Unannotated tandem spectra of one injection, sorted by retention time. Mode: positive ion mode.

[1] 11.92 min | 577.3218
277.209:2
305.231:1
307.248:2
335.268:1
363.220:3
367.142:1
375.282:2
391.124:2
393.167:5
401.282:6
402.250:2
419.308:17
420.342:5
433.094:1
437.369:2
447.212:1
461.183:3
463.148:1
517.232:100
518.216:42
535.170:2
575.418:2

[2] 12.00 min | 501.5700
225.104:14
265.204:12
267.195:17
277.194:23
307.228:29
309.201:21
323.127:15
347.228:9
351.087:17
363.146:28
375.131:29
376.176:8
377.167:29
387.271:11
391.124:12
403.308:100
404.349:33
421.326:56
422.328:16
445.207:38
446.177:10
485.163:13

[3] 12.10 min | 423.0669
251.083:9
252.191:9
261.164:10
267.180:11
269.195:40
270.225:10
277.147:15
279.174:21
295.166:66
296.211:15
297.160:15
299.157:13
307.200:17
309.207:29
311.247:17
323.199:18
341.175:9
363.293:37
391.326:33
403.305:100
404.312:31
405.256:20

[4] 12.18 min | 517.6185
223.161:7
275.199:11
281.209:7
307.203:9
309.251:20
310.301:7
339.083:16
363.283:9
367.093:8
375.299:7
379.138:26
391.143:14
393.116:23
401.308:25
402.293:8
419.316:45
420.349:13
437.321:100
438.273:23
447.148:7
461.184:24
462.151:7

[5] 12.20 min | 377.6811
157.128:11
159.084:7
171.106:13
183.114:16
185.145:8
197.112:7
211.133:10
213.111:13
227.160:9
237.151:8
251.148:47
252.135:18
253.170:27
254.144:8
269.210:9
279.181:15
281.239:7
283.227:22
293.177:100
294.172:19
297.211:37
307.220:22

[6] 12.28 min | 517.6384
211.102:9
275.242:10
293.182:8
309.298:28
319.245:9
321.252:10
339.034:23
375.289:13
379.122:22
381.144:8
391.127:12
393.170:13
395.214:8
401.287:29
402.300:16
419.247:56
420.300:15
437.290:100
438.336:30
447.186:11
461.184:17
462.203:13

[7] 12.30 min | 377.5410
157.053:16
183.051:12
195.097:16
197.152:11
209.103:11
213.171:10
226.191:11
227.110:14
238.201:9
251.149:32
252.191:16
253.174:20
279.210:42
281.211:12
283.245:13
293.167:100
294.123:13
297.181:90
298.279:14
307.211:13
321.239:11
335.205:10

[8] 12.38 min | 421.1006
265.164:10
267.218:12
277.203:28
279.212:18
281.172:14
293.203:9
295.179:17
297.146:8
305.230:11
307.229:18
309.261:10
319.239:24
321.229:17
323.234:17
363.237:20
365.286:14
375.275:12
377.244:11
401.288:42
402.304:14
403.320:100
404.316:31

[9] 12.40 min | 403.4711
251.143:18
253.182:12
265.196:12
267.234:18
277.180:29
278.216:9
279.172:30
293.168:17
305.165:12
306.190:10
307.239:100
308.221:25
319.250:18
321.177:12
333.240:45
334.183:11
347.248:32
348.189:10
359.213:18
360.253:18
361.279:14
387.230:28

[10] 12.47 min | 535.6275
203.084:6
261.147:4
275.179:9
368.776:5
371.710:4
393.427:10
401.459:6
413.428:7
421.303:4
434.967:8
437.438:7
439.303:4
457.214:6
463.209:10
473.246:5
474.900:6
475.282:100
476.291:34
492.178:5
516.454:6
519.334:4
533.123:7

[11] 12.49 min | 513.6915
293.204:2
311.163:26
312.185:7
323.168:2
325.199:2
337.158:3
357.259:3
365.178:7
376.285:3
379.158:2
417.300:10
418.361:5
435.273:45
436.281:19
437.287:2
453.309:8
454.353:3
477.282:4
478.294:2
494.580:5
495.267:100
496.257:25

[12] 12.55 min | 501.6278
209.110:6
225.147:13
265.191:11
267.247:17
277.185:12
307.263:27
309.278:9
323.102:9
347.243:8
351.147:7
363.129:21
375.109:10
377.129:18
403.317:100
404.290:27
405.166:7
417.211:7
421.346:46
422.366:15
431.177:9
445.178:36
446.200:10

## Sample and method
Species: Fungi
Acquired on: amaZon X
Preparation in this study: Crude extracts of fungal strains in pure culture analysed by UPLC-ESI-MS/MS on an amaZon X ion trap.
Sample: method: UPLC-ESI-MS/MS, amaZon X; material: crude extract of pure fungal culture; setting: root endosphere isolate
Title: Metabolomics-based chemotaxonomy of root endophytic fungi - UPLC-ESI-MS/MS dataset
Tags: Endophytes, Fungi
Accession: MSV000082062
